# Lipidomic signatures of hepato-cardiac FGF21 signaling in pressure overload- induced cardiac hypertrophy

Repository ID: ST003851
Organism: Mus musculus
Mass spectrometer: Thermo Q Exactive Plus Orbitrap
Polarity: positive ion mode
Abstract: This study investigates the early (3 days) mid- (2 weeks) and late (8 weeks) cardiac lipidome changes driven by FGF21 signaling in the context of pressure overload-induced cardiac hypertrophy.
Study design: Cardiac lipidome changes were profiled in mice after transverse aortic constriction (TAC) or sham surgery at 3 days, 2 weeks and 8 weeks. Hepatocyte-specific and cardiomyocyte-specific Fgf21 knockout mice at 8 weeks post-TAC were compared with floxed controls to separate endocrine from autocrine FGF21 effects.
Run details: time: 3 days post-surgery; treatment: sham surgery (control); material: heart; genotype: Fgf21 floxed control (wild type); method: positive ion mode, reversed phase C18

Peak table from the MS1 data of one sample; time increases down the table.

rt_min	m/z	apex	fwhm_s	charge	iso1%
8.98	399.2499	1.4e5	11	-	-
8.98	184.1805	1.4e5	25	-	-
8.98	181.1219	7.8e4	17	-	-
9.00	758.5706	1.8e6	34	-	-
9.00	820.6186	1.7e6	11	1	57
9.00	167.1540	1.1e6	35	-	-
9.00	768.5522	8.1e5	10	-	-
9.00	832.5821	5.8e5	32	1	67
9.00	756.5932	4.0e5	10	-	-
9.00	756.5552	3.3e5	8	-	-
9.00	194.0798	2.4e5	10	-	-
9.00	238.2272	1.1e5	10	-	-
9.03	795.6071	1.6e6	20	-	-
9.03	806.6056	1.0e6	11	1	55
9.03	814.5328	9.1e5	30	1	59
9.03	790.5759	6.2e5	9	-	-
9.03	196.2481	2.0e5	9	-	-
9.07	652.4982	6.5e5	10	-	-
9.07	809.8408	3.5e5	12	-	-
9.07	908.6918	3.0e5	14	-	-
9.07	653.5110	2.6e5	15	-	-
9.07	371.3146	2.2e5	15	-	-
9.07	200.6206	2.0e5	10	-	-
9.07	681.4837	1.8e5	11	-	-
9.09	200.3719	5.9e5	14	-	-
9.09	202.7745	4.7e5	11	-	-
9.09	788.5588	3.6e5	12	1	68
9.09	202.7719	3.5e5	14	-	-
9.09	200.6289	1.6e5	5	-	-
9.11	868.6520	1.1e6	18	1	60
9.11	200.3746	9.7e5	14	-	-
9.11	651.4991	7.6e5	18	-	-
9.11	200.4977	6.3e5	14	-	-
9.11	879.6350	5.0e5	12	1	58
9.11	200.5019	4.8e5	14	-	-
9.11	200.4994	4.2e5	10	-	-
9.11	200.6243	2.9e5	7	-	-
9.11	792.2939	2.5e5	10	-	-
9.13	651.5043	1.2e6	12	-	-
9.13	881.6639	3.9e5	18	-	-
9.13	791.8191	3.7e5	12	1	65
9.13	200.4951	3.1e5	14	-	-
9.13	200.6186	1.3e5	9	-	-
9.14	778.5765	1.0e6	17	1	59
9.16	198.2632	5.8e5	12	-	-
9.16	793.2847	3.9e5	15	-	-
9.16	198.2606	3.4e5	10	-	-
9.16	811.3499	2.5e5	8	-	-
9.17	652.5131	4.5e5	18	-	-
9.17	907.6890	3.5e5	15	-	-
9.17	732.5889	3.1e5	20	-	-
9.17	893.6518	3.0e5	12	-	-
9.17	203.5318	2.1e5	8	-	-
9.17	706.5746	1.8e5	10	-	-
9.17	385.2731	1.6e5	9	-	-
9.19	579.5343	3.1e5	9	-	-
9.19	870.6580	2.7e5	15	-	-
9.19	203.6627	1.8e5	7	-	-
9.21	846.6332	5.4e5	9	1	58
9.21	203.5338	3.5e5	7	-	-
9.21	865.6388	3.2e5	17	-	-
9.21	687.5748	2.5e5	21	-	-
9.21	205.8604	1.8e5	9	-	-
9.23	776.5599	1.3e6	12	-	-
9.23	809.6530	1.1e6	8	-	-
9.23	205.8625	2.1e5	9	-	-
9.26	702.5432	1.4e6	9	1	39
9.26	790.5603	1.2e6	13	1	48
9.26	777.5631	1.1e6	11	1	23
9.26	759.5737	8.2e5	23	-	-
9.26	150.1275	2.3e5	22	-	-
9.26	773.5877	1.1e5	11	-	-
9.28	863.6332	1.5e6	13	1	28
9.28	738.5439	6.2e5	11	1	43
9.28	795.5940	3.7e5	8	-	-
9.28	862.6101	3.0e5	15	-	-
9.28	749.7317	2.9e5	7	-	-
9.28	748.7258	2.5e5	8	-	-
9.28	747.7205	2.0e5	8	-	-
9.28	1484.0659	1.9e5	7	1	113
9.28	170.0961	8.2e4	12	-	-
9.30	832.5628	2.1e5	10	1	83
9.30	772.6127	2.0e5	11	-	-
9.30	167.1175	1.0e5	14	-	-
9.30	362.2164	9.7e4	10	-	-
9.30	193.1220	9.6e4	12	-	-
9.30	614.4410	9.4e4	10	-	-
9.30	334.1852	7.3e4	10	-	-
9.32	858.5961	1.3e6	11	1	50
9.32	169.1696	1.0e6	11	-	-
9.32	708.5559	4.1e5	10	1	56
9.32	854.6360	1.1e5	7	-	-
9.32	586.5224	1.1e5	8	-	-
9.32	167.1064	8.4e4	12	-	-
9.34	658.5401	7.5e5	11	1	44
9.34	756.5909	6.5e5	13	1	47
9.34	821.5879	5.8e5	9	1	27
9.34	186.0578	4.6e5	8	-	-
9.34	895.6746	4.4e5	23	-	-
9.34	564.5344	3.2e5	9	1	42
9.34	863.6132	1.7e5	13	-	-
9.34	856.5797	1.6e5	13	-	-
9.34	840.5713	1.1e5	10	-	-
9.34	816.5404	9.9e4	11	-	-
9.34	875.5737	9.7e4	5	-	-
9.34	238.2273	8.8e4	146	-	-
9.34	374.3410	7.1e4	11	-	-
9.37	546.5239	2.0e5	9	1	45
9.37	782.6076	1.7e5	11	-	-
9.37	892.6532	1.4e5	8	-	-
9.37	858.5768	1.3e5	10	-	-
9.37	337.2729	9.2e4	12	-	-
9.37	870.5960	8.3e4	6	-	-
9.37	290.2682	7.8e4	15	-	-
9.39	833.5867	2.8e5	13	-	-
9.39	156.1380	9.1e4	15	-	-
9.39	660.4897	8.5e4	9	-	-
9.39	286.3096	8.4e4	15	-	-
9.39	362.2525	7.9e4	8	-	-
9.41	224.1276	1.1e6	18	-	-
9.41	171.1852	8.5e5	12	-	-
9.41	764.5589	7.7e5	8	1	49
9.41	846.6563	1.2e5	8	-	-
9.41	173.2010	1.1e5	11	-	-
9.41	772.5251	1.0e5	8	-	-
9.41	747.6276	9.9e4	8	-	-
9.43	789.5909	9.1e5	6	-	-
9.43	769.5585	8.4e5	11	-	-
9.43	164.1431	4.3e5	34	-	-
9.43	728.5603	3.7e5	14	1	42
9.43	608.5244	2.4e5	9	1	42
9.43	170.1729	1.2e5	18	-	-
9.43	327.0073	1.1e5	28	-	-
9.43	728.6037	9.7e4	7	-	-
9.43	406.2793	8.2e4	13	-	-
9.43	346.2215	8.2e4	10	-	-
9.43	168.1016	8.0e4	11	-	-
9.44	763.5491	1.3e5	5	-	-
9.44	809.6234	1.3e5	21	-	-
9.44	903.6775	1.3e5	5	-	-
9.46	840.5860	2.7e5	15	1	57
9.46	765.5265	1.5e5	5	-	-
9.46	771.5754	8.7e4	5	-	-
9.46	512.4149	8.2e4	11	-	-
9.47	748.5853	1.8e6	16	-	-
9.47	172.1886	1.6e5	12	-	-
9.47	578.5222	1.1e5	9	-	-
9.47	632.5246	9.3e4	10	-	-
9.47	200.5890	8.0e4	3	-	-
9.49	808.6197	3.0e5	13	-	-
9.49	786.3484	1.8e5	11	-	-
9.49	410.2656	1.1e5	28	-	-
9.50	721.5488	1.7e5	14	-	-
9.50	200.5895	8.2e4	6	-	-
9.50	1190.3855	7.7e4	7	2	123
9.51	169.1696	8.9e5	14	-	-
9.51	780.5554	6.8e5	16	1	44
9.51	196.7738	5.7e5	10	-	-
9.51	756.5552	2.7e5	11	1	75
9.51	196.7712	2.6e5	10	-	-
9.51	785.8699	2.2e5	13	1	60
9.51	195.1223	1.6e5	18	-	-
9.51	831.6410	1.6e5	21	-	-
9.51	184.9852	9.3e4	22	-	-
9.51	729.5207	9.2e4	4	-	-
9.51	298.1853	8.8e4	52	-	-
9.51	372.2220	7.1e4	17	-	-
9.53	844.6219	3.1e5	11	1	65
9.53	577.5184	2.4e5	18	-	-
9.53	815.0599	2.2e5	10	2	77
9.53	802.5703	1.8e5	11	-	-
9.53	168.1573	1.7e5	32	-	-
9.53	889.5253	1.6e5	16	-	-
9.53	816.5736	1.3e5	17	-	-
9.53	183.0777	1.0e5	21	-	-
9.54	798.0907	1.8e5	15	-	-
9.54	607.3724	1.7e5	11	-	-
9.54	226.1198	1.3e5	11	-	-
9.54	667.5291	1.2e5	9	-	-
9.54	1198.8718	1.0e5	12	-	-
9.54	192.0647	1.0e5	8	-	-
9.54	496.4200	7.2e4	14	-	-
9.54	358.3671	7.1e4	5	-	-
9.56	684.5561	1.8e6	11	1	52
9.56	171.1488	6.2e5	27	-	-
9.56	809.6485	4.1e5	20	-	-
9.56	1207.8559	2.1e5	11	2	126
9.56	1201.3781	1.8e5	8	2	117
9.56	233.0357	1.4e5	9	-	-
9.56	1449.0436	1.3e5	8	1	112
9.56	688.5261	1.2e5	17	-	-
9.56	551.2972	1.1e5	11	-	-
9.56	728.5496	1.1e5	9	-	-
9.56	756.5935	1.0e5	8	-	-
9.56	337.2728	9.9e4	8	-	-
9.56	235.1687	7.7e4	22	-	-
9.58	1342.9246	9.3e5	7	1	109
9.58	327.0772	3.7e5	11	1	24
9.58	792.6004	3.5e5	5	-	-
9.58	607.3908	2.7e5	10	1	37
